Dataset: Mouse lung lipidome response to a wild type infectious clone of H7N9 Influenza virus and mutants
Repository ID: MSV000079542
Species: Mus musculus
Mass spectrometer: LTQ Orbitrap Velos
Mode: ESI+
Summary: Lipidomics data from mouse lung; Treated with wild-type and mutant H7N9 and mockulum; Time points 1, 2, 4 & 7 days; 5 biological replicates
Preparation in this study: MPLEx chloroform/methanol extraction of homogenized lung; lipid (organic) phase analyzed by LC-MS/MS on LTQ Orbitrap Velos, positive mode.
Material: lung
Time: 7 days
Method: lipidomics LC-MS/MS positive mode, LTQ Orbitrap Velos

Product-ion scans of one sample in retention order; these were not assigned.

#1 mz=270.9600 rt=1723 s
#;mass/charge;RelativeIntensity
1;158.1541;999
2;185.0237;87
3;193.9660;79

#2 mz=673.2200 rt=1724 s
#;mass/charge;RelativeIntensity
1;655.7233;999
2;637.1530;536
3;657.1380;438
4;484.8903;355
5;638.4583;349
6;656.5073;323
7;654.9012;310
8;599.4160;267
9;613.5021;258
10;468.5000;213
11;596.9634;209
12;628.4818;204
13;400.1787;199
14;574.5194;195
15;253.2229;178
16;596.1658;174
17;591.3045;168
18;639.5899;161
19;451.0561;142
20;627.3653;141
21;578.3412;139
22;610.1922;129

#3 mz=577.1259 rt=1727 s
#;mass/charge;RelativeIntensity
1;559.5070;999
2;355.0083;755
3;221.0983;610
4;489.2356;517
5;560.5104;454
6;415.1077;366
7;265.1557;321
8;281.0716;314
9;558.5995;278
10;239.2652;223
11;517.4103;145
12;519.3162;136
13;502.9863;111
14;516.7855;102
15;568.9111;97
16;313.3141;95
17;321.3339;84
18;135.0947;79
19;545.3427;78
20;464.9531;77
21;314.3671;71
22;501.3212;69

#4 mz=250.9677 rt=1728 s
#;mass/charge;RelativeIntensity
1;233.1133;999
2;175.0390;422
3;215.2252;292
4;191.1163;122
5;117.1529;121
6;209.2563;89
7;209.9906;81
8;207.1366;80
9;205.1375;80
10;123.1153;60
11;194.0479;51
12;232.1189;50
13;177.2135;36
14;146.9802;35
15;139.0366;35
16;121.1428;33
17;190.1026;32
18;143.1254;31
19;166.0287;31

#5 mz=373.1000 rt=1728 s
#;mass/charge;RelativeIntensity
1;287.0066;999
2;357.0676;760
3;285.0096;257
4;268.9952;185
5;286.0102;168
6;301.0585;64
7;283.0496;57
8;283.2631;52
9;149.0453;37
10;270.9764;37
11;267.0008;32

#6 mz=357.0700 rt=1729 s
#;mass/charge;RelativeIntensity
1;268.9249;999
2;266.9525;260
3;267.9379;217
4;341.0362;92
5;245.1090;64
6;287.0606;58
7;339.2828;47
8;115.0634;33

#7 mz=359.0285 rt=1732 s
#;mass/charge;RelativeIntensity
1;289.0043;999
2;287.0070;690
3;288.0073;294
4;270.9940;146
5;268.9976;110
6;342.2869;59
7;195.1978;46
8;247.9100;45
9;185.8496;43
10;226.1998;41
11;135.0506;41
12;225.1163;40
13;323.1909;38
14;160.0062;38
15;286.0046;36
16;101.8980;36

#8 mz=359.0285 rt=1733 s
#;mass/charge;RelativeIntensity
1;341.3347;999
2;271.1075;462
3;269.0610;254
4;314.2188;206
5;270.0206;186
6;299.0891;89
7;313.2707;83
8;343.1855;74
9;289.1593;68
10;342.2452;49
11;175.0843;43
12;271.9890;42
13;317.2967;40
14;240.1826;35
15;285.2668;33
16;287.0577;31
17;295.2552;30
18;159.1854;30

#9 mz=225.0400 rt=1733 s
#;mass/charge;RelativeIntensity
1;209.0288;999
2;211.0080;678
3;216.9824;198
4;105.0336;191
5;197.0956;146
6;207.1488;101
7;207.0318;86
8;214.9864;84
9;179.1788;52
10;184.8899;52
11;212.9854;51
12;207.1021;49
13;151.1226;48
14;207.1729;47
15;198.9715;47
16;147.0444;40
17;165.0563;40
18;92.0572;37
19;185.9140;37
20;140.0007;34
21;178.0343;31
22;101.0057;30

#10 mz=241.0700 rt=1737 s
#;mass/charge;RelativeIntensity
1;223.1157;999
2;205.2327;207
3;224.0789;129
4;194.9724;117
5;181.1427;85
6;196.0379;69
7;182.9872;57
8;111.1452;54
9;109.1199;49
10;135.0671;43
11;198.9963;34
12;168.8629;33
13;185.0663;31

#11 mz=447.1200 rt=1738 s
#;mass/charge;RelativeIntensity
1;361.0266;999
2;343.0159;686
3;149.0450;288
4;359.0297;214
5;360.0296;187
6;342.0196;111
7;341.0199;110
8;431.0876;109
9;167.0013;71
10;151.0414;69
11;167.0553;58
12;225.0449;50
13;149.0223;44
14;148.9905;40
15;227.0392;40
16;147.0664;34
17;237.8978;34
18;135.8569;32
19;106.0968;30

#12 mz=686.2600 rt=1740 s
#;mass/charge;RelativeIntensity
1;431.1749;999
2;429.0804;437
3;430.0970;391
4;357.1632;210
5;668.6067;186
6;355.1172;157
7;669.4381;101
8;371.1335;98
9;343.1386;94
10;341.0393;88
11;627.5275;79
12;630.4504;79
13;623.3618;76
14;281.1315;71
15;545.4410;71
16;587.5320;69
17;297.0234;66
18;342.0388;60
19;446.9443;54
20;356.1166;53
21;588.6541;53
22;667.8445;52

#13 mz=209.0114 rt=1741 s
#;mass/charge;RelativeIntensity
1;192.8835;999
2;191.0602;402
3;149.1085;102
4;167.0516;74
5;163.0791;62
6;173.0822;59
7;195.0518;57
8;193.8873;48
9;153.0693;36
10;167.9508;31

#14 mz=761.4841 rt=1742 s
#;mass/charge;RelativeIntensity
1;219.1187;999
2;184.0024;355
3;688.3094;208
4;744.4742;195
5;576.5411;149
6;743.6146;105
7;506.1477;82
8;632.3687;71
9;505.2034;69
10;283.0628;60
11;185.0272;56
12;589.5554;46
13;282.0563;45
14;520.1892;43
15;203.1575;37
16;575.6254;37
17;742.9174;34
18;504.3110;33
19;430.2027;32
20;432.1519;30

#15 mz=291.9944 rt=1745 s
#;mass/charge;RelativeIntensity
1;275.2391;999
2;274.2885;787
3;232.1608;350
4;256.1790;283
5;229.2353;259
6;255.2449;197
7;250.2361;168
8;208.0514;167
9;257.0809;161
10;264.1094;154
11;181.1196;124
12;250.9762;117
13;239.2570;116
14;180.1812;115
15;191.2458;105
16;155.9459;103
17;179.2082;79
18;277.1747;76
19;204.2120;75
20;153.1313;74
21;231.1110;73
22;131.0904;72

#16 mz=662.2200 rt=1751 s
#;mass/charge;RelativeIntensity
1;375.0487;999
2;373.0130;674
3;599.1310;640
4;374.0564;619
5;449.0906;475
6;377.1260;455
7;376.1082;393
8;644.4995;330
9;451.1151;302
10;359.0942;287
11;357.0549;262
12;224.9940;253
13;598.4342;176
14;448.1159;175
15;447.1619;171
16;477.4333;163
17;227.0261;152
18;617.4783;151
19;372.1196;145
20;358.0825;137
21;450.2083;126
22;645.4221;125

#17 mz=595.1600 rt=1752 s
#;mass/charge;RelativeIntensity
1;577.4269;999
2;549.5457;803
3;357.1147;392
4;576.7906;391
5;537.2348;345
6;488.0977;318
7;355.2048;265
8;531.6594;255
9;550.7183;241
10;559.5173;231
11;578.3071;215
12;497.5064;204
13;532.5583;177
14;510.1909;167
15;349.3084;166
16;535.3637;165
17;377.3389;154
18;579.1317;137
19;511.1843;133
20;490.2649;132
21;539.3235;129
22;560.5629;124

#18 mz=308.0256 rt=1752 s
#;mass/charge;RelativeIntensity
1;285.0097;999
2;290.1754;338
3;266.9984;162
4;164.1062;62
5;202.1603;60
6;95.0856;60
7;257.7114;48
8;179.8784;42
9;122.0987;42
10;175.1180;38
11;105.9917;38
12;114.1308;37
13;248.2292;36
14;174.8001;35

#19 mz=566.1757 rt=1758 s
#;mass/charge;RelativeIntensity
1;521.1578;999
2;280.9760;343
3;298.9692;296
4;297.0658;293
5;222.9652;203
6;548.0112;202
7;503.1347;195
8;520.3725;127
9;548.7449;114
10;461.1081;100
11;372.0943;89
12;519.4414;38
13;371.1718;31

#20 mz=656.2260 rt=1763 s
#;mass/charge;RelativeIntensity
1;371.0359;999
2;445.0946;372
3;355.0017;298
4;222.9919;258
5;593.1136;187
6;206.9293;70
7;297.0109;46
8;429.1076;40

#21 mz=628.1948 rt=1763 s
#;mass/charge;RelativeIntensity
1;371.1363;999
2;223.0631;310
3;341.4117;257
4;593.1868;243
5;445.1025;235
6;355.1165;162
7;207.0719;123
8;611.4854;117
9;342.3370;74
10;610.6021;60
11;505.3421;53
12;565.2430;39
13;372.0907;35
14;569.5701;34

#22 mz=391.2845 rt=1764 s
#;mass/charge;RelativeIntensity
1;148.9939;999
2;279.1328;962
3;113.0923;410
4;261.0943;365
5;233.0311;275
6;166.9755;202
7;141.1110;155
8;289.1415;132
9;373.3203;85
10;251.0826;53
11;99.0824;39
12;307.2017;37

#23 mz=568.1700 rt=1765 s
#;mass/charge;RelativeIntensity
1;523.0553;999
2;299.0917;278
3;505.3407;244
4;550.4624;217
5;463.1326;199
6;298.1579;107
7;281.1030;95
8;283.0875;94
9;223.0818;85
10;282.2085;85
11;301.1044;70
12;297.1786;69
13;551.4294;60
14;521.7502;57
15;224.0050;56
16;481.4018;55
17;549.5399;54
18;487.4252;53
19;510.3104;53
20;225.1007;52
21;300.0719;47
22;523.7847;42

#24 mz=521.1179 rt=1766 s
#;mass/charge;RelativeIntensity
1;281.0481;999
2;503.4216;761
3;374.0737;643
4;223.0400;519
5;297.0738;395
6;416.1278;384
7;502.6656;333
8;299.0247;328
9;373.1905;220
10;461.3033;155
11;475.5123;147
12;415.4048;143
13;476.4295;135
14;416.9920;98
15;504.3737;97
16;463.2677;91
17;505.1876;79
18;485.4881;79
19;430.2106;63
20;163.0777;56
21;184.0710;54
22;486.4301;51

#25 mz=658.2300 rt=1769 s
#;mass/charge;RelativeIntensity
1;373.0278;999
2;371.0565;648
3;447.1061;580
4;595.0240;402
5;372.0813;373
6;357.0159;335
7;223.0598;267
8;355.0464;234
9;225.0371;129
10;446.0907;125
11;445.0653;122
12;356.0215;116
13;224.0802;78
14;206.9397;75
15;297.0034;42
16;208.9233;39
17;207.9622;37
18;299.0686;36
19;431.1111;35
20;298.0813;33
21;641.5266;33
22;391.0862;32

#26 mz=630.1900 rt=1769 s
#;mass/charge;RelativeIntensity
1;373.0791;999
2;595.1794;676
3;371.1692;592
4;223.0499;502
5;447.1465;462
6;612.7144;451
7;372.0960;447
8;613.3956;345
9;342.3712;285
10;611.7712;260
11;224.0481;224
12;225.0023;208
13;343.3517;164
14;345.3438;163
15;357.1540;153
16;392.3287;131
17;618.9664;130
18;420.3321;130
19;355.0886;127
20;567.3779;117
21;446.1766;116
22;573.3921;115

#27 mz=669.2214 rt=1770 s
#;mass/charge;RelativeIntensity
1;571.5848;999
2;651.5751;802
3;613.3578;553
4;650.7817;408
5;484.5090;326
6;483.3949;315
7;485.7132;304
8;593.4489;303
9;611.4857;301
10;549.5322;296
11;606.5005;285
12;605.8617;241
13;277.2330;212
14;609.5382;180
15;582.4111;178
16;356.1749;176
17;431.2266;163
18;396.2201;156
19;537.4841;153
20;639.4374;151
21;575.4006;149
22;624.8514;148

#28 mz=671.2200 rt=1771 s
#;mass/charge;RelativeIntensity
1;573.5975;999
2;653.6390;640
3;520.2418;535
4;551.5287;394
5;652.6934;364
6;506.1716;324
7;589.3214;321
8;626.6042;312
9;654.4120;308
10;505.5500;257
11;636.3354;252
12;365.3880;220
13;595.4287;206
14;590.4621;205
15;613.3558;189
16;367.2116;184
17;339.2123;171
18;609.6007;166
19;572.4846;165
20;482.5415;165
21;531.4917;162
22;427.3945;159

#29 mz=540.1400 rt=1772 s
#;mass/charge;RelativeIntensity
1;523.2527;999
2;477.4796;646
3;495.4252;566
4;507.0920;318
5;522.3796;311
6;521.3585;102
7;494.7518;95
8;459.5148;82
9;283.1188;65
10;482.1577;64
11;435.3918;64
12;393.4841;59
13;285.0619;57
14;480.2892;57
15;479.4820;57
16;504.4536;57
17;397.3881;55
18;441.3815;53
19;524.0955;52
20;199.1153;40
21;364.2359;37
22;297.2002;36

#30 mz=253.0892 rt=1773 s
#;mass/charge;RelativeIntensity
1;235.2111;999
2;211.0089;685
3;195.0560;599
4;217.2408;207
5;193.0771;172
6;207.1978;99
7;177.0504;93
8;123.1287;77
9;175.0639;59
10;183.2287;57
11;169.0143;49
12;225.2251;39
13;165.1303;39
14;189.1981;38
15;155.1256;35
16;151.0737;34

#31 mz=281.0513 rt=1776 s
#;mass/charge;RelativeIntensity
1;263.1482;999
2;245.2402;151
3;221.0666;120
4;223.1615;86
5;235.2593;85
6;264.2639;77
7;105.0758;60
8;183.0943;54
9;169.0855;53
10;224.1820;51
11;253.1353;48
12;207.1331;47
13;238.1535;46
14;193.1487;44
15;123.1360;43
16;166.1350;38
17;239.0833;35
18;165.1896;31

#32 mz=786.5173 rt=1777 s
#;mass/charge;RelativeIntensity
1;601.5289;999
2;184.0191;245
3;645.5194;176
4;768.6320;158
5;728.3146;73
6;614.5681;54
7;750.5013;46
8;415.3433;39
9;727.2482;39
10;699.6244;38
11;769.6041;37
12;688.5813;33
13;754.6083;31
14;600.4871;30

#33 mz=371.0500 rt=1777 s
#;mass/charge;RelativeIntensity
1;195.0359;999
2;116.9681;145
3;329.0076;112
4;310.9970;100
5;268.9498;80
6;371.0552;58
7;353.0438;46
8;355.0698;41
9;285.0098;38

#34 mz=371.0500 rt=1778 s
#;mass/charge;RelativeIntensity
1;355.0382;999
2;328.9864;425
3;259.1306;187
4;353.0479;137
5;194.9734;112
6;311.1260;95
7;241.0665;82
8;128.9659;59
9;294.9600;41
10;146.9792;40

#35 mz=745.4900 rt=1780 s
#;mass/charge;RelativeIntensity
1;184.0732;999
2;219.1752;148
3;185.0756;82
4;616.8309;76
5;379.3091;71
6;153.1820;70
7;718.3269;65
8;380.1779;65
9;276.2716;63
10;250.2377;57
11;107.9756;57

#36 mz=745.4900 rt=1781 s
#;mass/charge;RelativeIntensity
1;219.1024;999
2;728.4901;497
3;727.6499;236
4;672.4840;107
5;560.2181;90
6;682.6605;67
7;203.1561;49
8;661.1985;36
9;604.5884;34

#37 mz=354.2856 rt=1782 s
#;mass/charge;RelativeIntensity
1;103.0697;999
2;175.0449;757
3;337.2299;347
4;266.9295;135
5;336.3723;105
6;309.1580;33

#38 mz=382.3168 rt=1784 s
#;mass/charge;RelativeIntensity
1;103.0225;999
2;175.0906;586
3;364.2872;387
4;337.3127;320
5;323.2696;133
6;365.1695;87
7;322.2510;58
8;319.2493;54
9;341.0143;46
10;354.1432;46
11;346.3421;40
12;347.2723;38
13;311.3730;33

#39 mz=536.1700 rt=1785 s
#;mass/charge;RelativeIntensity
1;299.0620;999
2;281.0514;800
3;415.0369;568
4;149.0450;486
5;344.9768;152
6;359.0289;151
7;341.0182;111
8;221.0844;105
9;223.0636;102
10;167.0555;99
11;503.1074;76
12;239.0952;56
13;326.9657;43
14;147.0657;36

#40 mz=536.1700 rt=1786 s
#;mass/charge;RelativeIntensity
1;519.1010;999
2;503.1388;342
3;281.0445;230
4;519.7321;43

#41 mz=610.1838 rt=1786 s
#;mass/charge;RelativeIntensity
1;355.0699;999
2;285.0098;354
3;221.0843;341
4;299.0619;225
5;149.0449;217
6;281.0513;181
7;239.0949;137
8;400.9849;126
9;415.0368;92
10;418.9949;72
11;344.9765;64
12;266.9988;62
13;167.0555;42

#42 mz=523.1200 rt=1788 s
#;mass/charge;RelativeIntensity
1;505.3360;999
2;504.4214;875
3;460.2552;462
4;446.0959;462
5;283.0658;305
6;281.0690;292
7;463.3737;277
8;459.3775;260
9;239.0127;166
10;477.4687;157
11;299.1166;154
12;487.2751;148
13;445.1544;143
14;217.0049;124
15;462.4572;116
16;282.2139;113
17;447.3209;109
18;478.3695;106
19;385.2227;100
20;476.3632;99
21;431.3494;98
22;482.2398;96

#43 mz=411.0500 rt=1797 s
#;mass/charge;RelativeIntensity
1;217.0180;999
2;329.2430;240
3;327.0785;70
4;175.0154;53
5;231.0777;49
6;104.9924;36

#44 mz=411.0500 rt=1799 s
#;mass/charge;RelativeIntensity
1;216.9139;999
2;355.1254;325
3;329.1927;130
4;393.1097;103

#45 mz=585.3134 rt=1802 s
#;mass/charge;RelativeIntensity
1;194.9600;999
2;567.3156;526
3;522.4498;413
4;525.2932;266
5;568.4453;230
6;540.3596;186
7;527.1797;180
8;374.0796;143
9;504.4789;135
10;300.9862;87
11;298.7758;86
12;391.3531;79
13;385.1373;77
14;372.2866;76
15;423.3428;72
16;541.5924;70
17;413.4568;65
18;521.4599;61
19;537.1183;61
20;371.1753;61
21;313.2202;56
22;449.0822;54

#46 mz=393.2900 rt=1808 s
#;mass/charge;RelativeIntensity
1;281.1492;999
2;280.1357;749
3;148.9746;670
4;149.9674;667
5;150.9861;460
6;375.3194;370
7;113.0533;295
8;114.1566;270
9;155.0341;174
10;167.9543;173
11;279.1085;160
12;167.0009;159
13;263.0831;155
14;71.0878;152
15;262.1078;92
16;168.9377;82
17;239.2468;64
18;115.1371;52
19;348.2722;49
20;333.1163;46

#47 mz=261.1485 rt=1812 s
#;mass/charge;RelativeIntensity
1;243.0789;999
2;187.0214;224
3;219.1235;192
4;201.0285;144
5;205.2234;139
6;233.1767;137
7;244.1343;131
8;190.9802;121
9;215.1946;105
10;220.2181;99
11;149.0205;81
12;202.9293;73
13;226.1777;70
14;180.0634;61
15;217.0136;52
16;111.1530;41
17;201.7766;39
18;153.0859;36
19;125.1035;35
20;175.2040;31
21;112.0372;31

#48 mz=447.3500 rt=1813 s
#;mass/charge;RelativeIntensity
1;289.0680;999
2;431.1046;818
3;141.0337;779
4;429.3478;343
5;307.1298;220
6;402.2393;190
7;99.0768;189
8;85.0905;179
9;430.4321;155
10;387.2648;118
11;384.1000;75
12;389.2520;73
13;148.9675;71
14;403.3433;67
15;388.4219;67
16;343.0952;53
17;401.2332;51
18;342.0563;48
19;278.9862;44
20;428.7093;40
21;335.2308;35
22;405.3683;33

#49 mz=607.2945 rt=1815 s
#;mass/charge;RelativeIntensity
1;413.2201;999
2;216.9227;143
3;323.1297;120

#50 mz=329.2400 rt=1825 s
#;mass/charge;RelativeIntensity
1;252.9229;999
2;250.9359;440
3;311.1870;390
4;268.2876;165
5;284.2278;100
6;175.0160;87
7;255.0726;60
8;176.8734;55
9;197.0104;53
10;269.1328;47
11;312.2769;46
12;194.9986;34
13;183.0908;31

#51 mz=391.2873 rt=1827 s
#;mass/charge;RelativeIntensity
1;279.0587;999
2;148.9515;992
3;113.0832;365
4;261.0190;235
5;166.9357;212
6;71.0819;133

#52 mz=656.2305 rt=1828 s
#;mass/charge;RelativeIntensity
1;371.0894;999
2;445.0800;438
3;593.1190;358
4;355.0269;335
5;222.9921;243
6;207.0361;73
7;429.1839;40
8;297.0559;37
9;431.1281;31

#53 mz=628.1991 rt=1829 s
#;mass/charge;RelativeIntensity
1;341.3018;999
2;342.2942;378
3;610.4888;209
4;371.1043;193
5;565.4554;149
6;223.1267;123
7;611.5432;121
8;547.5333;116
9;592.9948;97
10;445.1784;95
11;609.4968;81
12;355.1517;78
13;583.4440;70
14;269.1724;70
15;433.1080;62
16;582.6644;60
17;570.4257;58
18;564.5281;57
19;568.4551;56
20;195.1225;43
21;203.2199;39
22;567.4294;35

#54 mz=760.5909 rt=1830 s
#;mass/charge;RelativeIntensity
1;183.9367;999
2;575.4888;260
3;505.1430;188
4;280.9773;187
5;742.5983;136
6;431.0903;125
7;743.6453;103
8;282.9742;96
9;504.1875;92
10;503.0889;88
11;429.1289;64
12;282.0587;63
13;715.4619;54
14;506.0967;53
15;430.1093;51
16;299.1031;49
17;485.3369;44
18;700.4451;38
19;355.0708;36
20;184.7759;35
21;619.5731;34

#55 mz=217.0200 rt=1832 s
#;mass/charge;RelativeIntensity
1;175.9428;999
2;157.0190;878
3;173.0934;635
4;199.0692;542
5;155.1087;387
6;158.0033;220
7;199.9897;210
8;111.1008;193
9;129.0936;171
10;175.0261;121
11;189.2391;118
12;133.0664;77
13;123.0562;59
14;181.1208;57
15;155.9296;53
16;138.1023;42
17;139.0594;40
18;118.8691;38
19;114.0463;35
20;193.9480;32

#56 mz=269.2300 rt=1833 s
#;mass/charge;RelativeIntensity
1;251.1703;999
2;213.1639;239
3;233.1895;232
4;189.2305;97
5;175.1757;91
6;187.1297;87
7;227.2555;81
8;163.1304;77
9;93.0560;69
10;159.1579;62
11;123.0221;61
12;251.9579;57
13;95.0950;55
14;185.1690;54
15;173.1710;53
16;199.2451;49
17;157.0393;47
18;135.0508;46
19;145.1420;44
20;223.2542;42
21;161.1385;40
22;171.1519;36

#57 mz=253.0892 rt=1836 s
#;mass/charge;RelativeIntensity
1;235.1674;999
2;210.9737;872
3;195.0298;574
4;193.0734;226
5;217.2078;201
6;197.2098;135
7;169.0879;116
8;207.2144;113
9;151.1893;95
10;137.0960;92
11;195.8784;75
12;211.8062;73
13;153.0759;72
14;123.0700;69
15;225.1535;67
16;174.9765;52
17;236.2030;52
18;139.1029;40
19;113.0720;35
20;126.8790;35
21;179.1530;35
22;125.0845;30

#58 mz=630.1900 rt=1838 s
#;mass/charge;RelativeIntensity
1;612.4081;999
2;613.4446;789
3;595.0413;485
4;342.2865;429
5;341.2826;409
6;345.4149;384
7;572.2373;382
8;611.5557;374
9;585.3716;287
10;531.3246;281
11;570.1848;272
12;373.1238;272
13;567.4671;269
14;566.6255;223
15;447.2014;206
16;549.3622;201
17;593.9176;178
18;371.0710;170
19;596.2278;169
20;500.4844;155
21;343.3409;152
22;223.0576;140

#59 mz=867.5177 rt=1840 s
#;mass/charge;RelativeIntensity
1;682.5759;999
2;385.2223;900
3;849.5449;582
4;807.3682;190
5;695.4912;174
6;681.7228;161
7;831.5809;158
8;769.6133;113
9;775.6029;111
10;808.5365;107
11;621.6418;92
12;677.4750;89
13;836.8490;88
14;838.1007;80
15;583.8733;73
16;311.1943;72
17;779.6191;71
18;793.5735;66
19;799.8856;62
20;725.5146;62
21;850.4904;59
22;780.6384;58

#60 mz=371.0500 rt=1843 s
#;mass/charge;RelativeIntensity
1;195.0360;999
2;116.9681;145
3;329.0077;111
4;310.9971;97
5;268.9500;77
6;371.0547;58
7;353.0438;44
8;159.0150;32
